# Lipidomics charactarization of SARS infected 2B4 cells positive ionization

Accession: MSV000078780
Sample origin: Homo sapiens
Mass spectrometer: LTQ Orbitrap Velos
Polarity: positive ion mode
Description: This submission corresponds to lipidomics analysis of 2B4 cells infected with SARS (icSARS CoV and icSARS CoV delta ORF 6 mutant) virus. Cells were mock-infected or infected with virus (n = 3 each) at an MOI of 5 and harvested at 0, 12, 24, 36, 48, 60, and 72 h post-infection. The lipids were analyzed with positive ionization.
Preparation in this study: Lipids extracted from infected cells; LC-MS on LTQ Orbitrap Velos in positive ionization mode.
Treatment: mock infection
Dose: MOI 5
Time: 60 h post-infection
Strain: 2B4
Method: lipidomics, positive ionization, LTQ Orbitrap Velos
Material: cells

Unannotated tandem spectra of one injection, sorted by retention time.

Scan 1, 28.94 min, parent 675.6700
Ion m/z = 163.1107 184.0726 185.0763 186.0772
abundance = 4 100 27 11

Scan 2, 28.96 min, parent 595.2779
Ion m/z = 239.1534 321.9731 539.2833 576.8429 578.1888
abundance = 17 45 3 3 100

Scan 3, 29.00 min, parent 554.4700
Ion m/z = 195.1372 196.1405 270.2777 282.1770 298.3094 299.3124 300.3157 535.4532 536.4563 554.4667
abundance = 3 3 1 1 5 7 4 4 13 100

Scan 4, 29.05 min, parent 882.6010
Ion m/z = 184.0476 283.0558 544.3895 572.4166 621.5613 622.5339 623.4495 627.5887 795.4482 864.5170
abundance = 14 12 23 22 13 45 10 12 14 100

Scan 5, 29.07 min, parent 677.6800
Ion m/z = 184.0048 184.9687 303.3054 321.2691 322.3740 338.3045 339.3320 340.2318 621.4609 660.4318
abundance = 28 5 4 10 5 45 100 58 8 6

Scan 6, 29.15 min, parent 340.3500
Ion m/z = 213.1805 227.1983 241.2288 255.2315 269.2392 283.2484 304.3001 305.2882 322.3182 323.3141
abundance = 3 3 4 4 4 4 53 20 100 39

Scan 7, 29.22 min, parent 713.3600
Ion m/z = 577.5749 578.4814 579.4910 650.2865 657.4204 678.4041 683.5188 695.6817 696.3790
abundance = 3 18 53 16 8 3 4 19 100

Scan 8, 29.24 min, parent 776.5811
Ion m/z = 184.0506 577.5632 591.5584 592.1946 758.6059
abundance = 55 5 39 2 100

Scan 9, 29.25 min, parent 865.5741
Ion m/z = 184.0354 491.5370 605.6155 654.6102 679.6229 680.5766 829.6495 830.5945 847.5773 848.5850
abundance = 4 4 8 10 10 100 6 4 39 9

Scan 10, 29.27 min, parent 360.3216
Ion m/z = 164.1662 177.1743 298.3107 303.2802 304.1281 305.1722 318.3415 332.1853 342.2956 343.2891
abundance = 6 10 8 6 100 16 7 9 58 48

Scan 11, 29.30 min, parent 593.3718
Ion m/z = 265.2235 459.2545 519.3323 536.3735 537.3447 547.4005 557.4232 575.4586 576.5565 585.1047
abundance = 8 9 14 13 100 29 8 70 9 25

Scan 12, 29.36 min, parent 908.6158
Ion m/z = 255.1289 283.0724 570.4504 648.5881 649.4344 650.5729 873.7252 879.6396 890.6959 891.6426
abundance = 13 31 9 100 9 23 18 9 48 25

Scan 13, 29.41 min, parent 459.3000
Ion m/z = 123.1165 224.0529 225.1419 291.1136 339.2878 347.1754 387.6707 402.2249 403.2314 405.8688
abundance = 3 4 4 35 6 100 4 26 93 4

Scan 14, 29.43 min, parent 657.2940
Ion m/z = 342.2531 369.3222 370.3059 371.2534 372.2597 373.3091 622.2320 638.5867 640.1761 640.9879
abundance = 2 3 4 2 3 2 100 2 70 3

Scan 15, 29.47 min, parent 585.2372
Ion m/z = 211.1245 298.2128 339.9580 529.3356 566.6240 568.1335 568.8159
abundance = 23 2 15 8 3 100 2

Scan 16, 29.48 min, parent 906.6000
Ion m/z = 622.1486 646.5945 648.0724 686.4011 788.6959 847.5835 862.5595 870.7562 888.6067 889.6742
abundance = 7 23 7 8 8 11 7 12 100 14

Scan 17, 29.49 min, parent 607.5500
Ion m/z = 247.1799 248.1830 265.1941 266.2067 267.2208 268.2156 322.2480 532.5311 551.3675 589.4365
abundance = 20 20 87 100 61 41 28 23 36 28

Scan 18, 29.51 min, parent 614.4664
Ion m/z = 269.2145 275.0268 327.2690 328.3143 481.3097 513.4190 558.3632 579.4260 596.3561 597.3911
abundance = 17 10 52 29 20 11 33 21 78 100

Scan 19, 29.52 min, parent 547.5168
Ion m/z = 210.1594 227.1652 505.3051 512.4875 529.4960 530.4902
abundance = 100 33 5 3 5 83

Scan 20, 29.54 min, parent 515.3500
Ion m/z = 457.3223 458.3018 459.2238 459.8297
abundance = 13 100 75 4

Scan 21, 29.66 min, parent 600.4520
Ion m/z = 269.1669 270.2173 271.3193 313.2298 314.2506 343.2061 513.3074 544.3052 582.2947 583.4233
abundance = 10 7 3 100 55 3 14 11 29 16

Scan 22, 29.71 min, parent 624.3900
Ion m/z = 184.0725 298.3094 428.3348 455.1951 456.1987 511.2585 512.2614 567.3197 568.3237 624.3868
abundance = 7 4 11 7 14 29 100 7 54 10

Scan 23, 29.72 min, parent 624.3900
Ion m/z = 428.3531 511.2755 512.2694 567.3867 568.3104 568.9460
abundance = 9 5 10 30 100 5

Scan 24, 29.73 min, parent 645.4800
Ion m/z = 132.0528 133.0328 184.0165 341.2397 475.3322 589.3557 610.5614 626.7693 627.5496 628.4756
abundance = 43 15 28 17 12 32 10 13 100 28

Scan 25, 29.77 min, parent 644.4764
Ion m/z = 132.0802 285.2480 341.3006 355.2706 356.3391 359.2149 585.4827 589.4383 626.6047 627.4431
abundance = 100 15 35 27 19 51 19 13 69 43

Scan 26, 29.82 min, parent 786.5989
Ion m/z = 184.0180 184.8746 504.3588 520.3494 522.3557 601.5362 632.6029 645.6318 768.6041 769.5569
abundance = 73 3 3 4 25 16 7 4 100 4

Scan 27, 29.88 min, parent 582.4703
Ion m/z = 298.2487 299.2691 316.2775 354.2483 372.2665 373.2669 456.2814 526.2516 564.4481 565.4062
abundance = 63 4 54 4 100 58 5 6 57 6

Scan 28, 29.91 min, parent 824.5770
Ion m/z = 183.9963 544.3373 551.5060 606.3939 611.5630 625.5116 639.5503 644.4360 788.5416 806.5352
abundance = 28 8 9 6 8 13 50 5 6 100

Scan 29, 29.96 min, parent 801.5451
Ion m/z = 184.0726 185.0762 219.1735
abundance = 100 11 21

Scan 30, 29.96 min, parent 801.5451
Ion m/z = 183.9957 203.0653 219.1066 581.4017 616.3720 621.4259 728.3746 782.5714 783.6843 784.5166
abundance = 21 7 100 6 6 7 9 7 26 30

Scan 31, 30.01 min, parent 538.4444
Ion m/z = 270.2721 298.2740 299.2934 397.3493 520.4519 521.4418 538.4513
abundance = 2 13 2 2 100 28 51

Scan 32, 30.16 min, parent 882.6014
Ion m/z = 183.9827 283.0375 621.5341 622.4863 623.5246 627.5827 795.5053 847.5526 864.5668 865.5570
abundance = 14 16 15 87 12 15 10 11 100 18

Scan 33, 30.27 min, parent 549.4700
Ion m/z = 219.1734 220.1767 270.2780 271.2813 288.2885 289.2919 305.2103 306.2129 493.4054 549.4686
abundance = 49 32 100 84 4 3 2 2 3 88

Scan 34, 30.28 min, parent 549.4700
Ion m/z = 219.1394 220.1375 270.2559 271.2634 305.1719 306.1720 437.2023 493.2974 493.9359 531.4601
abundance = 11 7 50 41 5 4 9 100 5 5

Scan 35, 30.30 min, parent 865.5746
Ion m/z = 491.5242 605.6363 652.5840 654.6594 679.5995 680.5911 778.5683 829.5682 847.6421 848.5270
abundance = 6 8 5 6 12 100 6 5 30 11

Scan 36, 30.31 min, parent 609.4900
Ion m/z = 141.0540 237.1113 281.1372 298.3094 299.3125 337.1997 338.2031 590.4753 591.4789 609.4897
abundance = 2 5 4 100 33 6 2 6 6 64

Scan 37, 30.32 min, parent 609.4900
Ion m/z = 298.2750 299.2823 300.2637 337.1762 355.0299 371.0751 553.3391 590.4879 591.4960 592.4348
abundance = 100 52 2 5 4 2 11 13 26 3

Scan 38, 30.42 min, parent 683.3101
Ion m/z = 309.2327 364.3031 365.3265 397.3650 548.4857 549.4251 624.4713 627.4135 665.4720 666.3036
abundance = 13 14 12 7 11 48 64 45 55 100

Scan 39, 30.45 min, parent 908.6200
Ion m/z = 283.0261 626.6000 647.6049 648.5147 649.5934 650.5604 873.6949 879.5070 890.6475 891.7357
abundance = 23 11 26 100 9 15 9 9 40 8

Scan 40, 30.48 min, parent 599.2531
Ion m/z = 203.1724 225.1635 225.8153 269.1968 313.2568 339.9630 543.3540 580.6571 582.1359
abundance = 2 28 2 5 57 17 5 4 100

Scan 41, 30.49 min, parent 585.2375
Ion m/z = 211.1434 297.2006 298.2826 299.3404 339.9869 529.3239 566.4617 568.0944 568.8240
abundance = 23 3 4 2 13 9 9 100 3

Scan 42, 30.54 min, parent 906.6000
Ion m/z = 608.5756 645.5086 646.5472 651.4294 777.2957 870.5517 877.5864 888.7351 889.7558 906.6073
abundance = 12 10 61 11 12 14 13 100 17 54

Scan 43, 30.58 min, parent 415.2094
Ion m/z = 119.0429 126.9749 132.9928 171.0831 270.2442 271.2396 277.0614 279.0858 295.0814 397.2585
abundance = 100 7 5 10 16 4 8 4 27 5

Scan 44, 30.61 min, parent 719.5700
Ion m/z = 184.0145 184.9383 380.2094 381.2442 463.3124 465.3568 578.6099 701.5510 702.3277
abundance = 100 6 3 3 8 18 2 99 5

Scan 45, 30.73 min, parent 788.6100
Ion m/z = 184.0084 522.3639 603.5325 604.1750 770.5826
abundance = 22 4 100 4 45

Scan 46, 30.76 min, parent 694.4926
Ion m/z = 184.1031 185.0717 319.2615 337.2891 514.5739 532.5167 607.4071 638.4002 676.4807 677.5490
abundance = 34 5 9 27 15 4 100 32 28 8

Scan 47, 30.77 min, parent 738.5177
Ion m/z = 184.0110 184.9577 218.0187 364.2514 375.2063 475.3715 597.5092 682.3884 720.5426 721.4913
abundance = 86 17 11 26 74 9 59 14 100 17

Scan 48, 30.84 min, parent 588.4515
Ion m/z = 239.2049 251.0909 279.1270 476.2933 518.4196 532.3205 542.4415 558.5560 570.4839 571.3675
abundance = 3 12 7 3 4 13 11 3 100 15

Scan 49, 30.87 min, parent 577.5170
Ion m/z = 135.0473 237.1618 239.1872 247.1865 265.2187 321.2498 503.4672 521.4442 559.4501 577.5128
abundance = 3 5 19 10 39 11 8 4 6 100

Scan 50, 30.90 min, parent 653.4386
Ion m/z = 259.0383 341.2564 367.3105 369.2568 515.3259 517.3654 533.3525 597.3320 625.3859 635.4191
abundance = 8 15 9 9 28 26 68 33 8 100

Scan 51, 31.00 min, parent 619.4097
Ion m/z = 145.0382 279.2016 363.1252 419.2101 475.2922 507.2469 531.3334 545.4186 563.3342 601.4622
abundance = 52 12 21 51 41 6 24 8 100 17

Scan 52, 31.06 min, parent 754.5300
Ion m/z = 184.0025 185.0144 186.0264 392.3636 613.5645 695.4589 719.3508 736.5007 737.5726
abundance = 100 26 11 3 14 7 2 11 5

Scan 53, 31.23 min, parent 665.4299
Ion m/z = 443.2534 499.3489 553.2740 591.3823 609.3503 610.0482 647.4365 648.1429
abundance = 4 4 4 11 50 2 100 5

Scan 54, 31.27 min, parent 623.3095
Ion m/z = 249.1772 267.1946 321.9684 356.9993 511.2613 567.3260 605.0013 606.2325
abundance = 3 55 27 3 8 84 4 100

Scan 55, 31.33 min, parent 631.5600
Ion m/z = 265.2032 273.1990 291.2129 293.2130 341.2521 342.2662 343.2623 347.2634 575.4965 613.4272
abundance = 12 12 12 14 100 20 9 22 9 18

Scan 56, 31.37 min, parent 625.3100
Ion m/z = 267.2306 268.2156 269.2253 323.9806 339.2452 341.2725 568.4498 569.4162 607.6252 608.2937
abundance = 35 13 19 14 58 18 10 29 27 100

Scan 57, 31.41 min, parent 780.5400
Ion m/z = 184.0026 185.0100 186.0000 593.3809 621.4225 622.3982 639.5035 650.4541 762.4523 763.4665
abundance = 100 20 6 7 8 8 9 6 14 3

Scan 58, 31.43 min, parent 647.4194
Ion m/z = 184.0197 423.1888 479.2479 480.2494 535.3042 536.3083 591.3809 592.3898 628.6376 629.5562
abundance = 8 10 40 13 52 19 100 11 6 17

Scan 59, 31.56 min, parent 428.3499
Ion m/z = 243.0407 270.2491 288.2729 299.0713 309.3156 311.2979 341.0126 355.0594 372.2751 411.3426
abundance = 12 3 14 75 3 7 4 100 3 16

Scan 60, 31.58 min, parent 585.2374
Ion m/z = 211.1420 298.2236 340.0241 341.3013 473.2596 528.4227 529.3412 566.6503 568.1062
abundance = 10 2 7 3 10 3 100 3 48
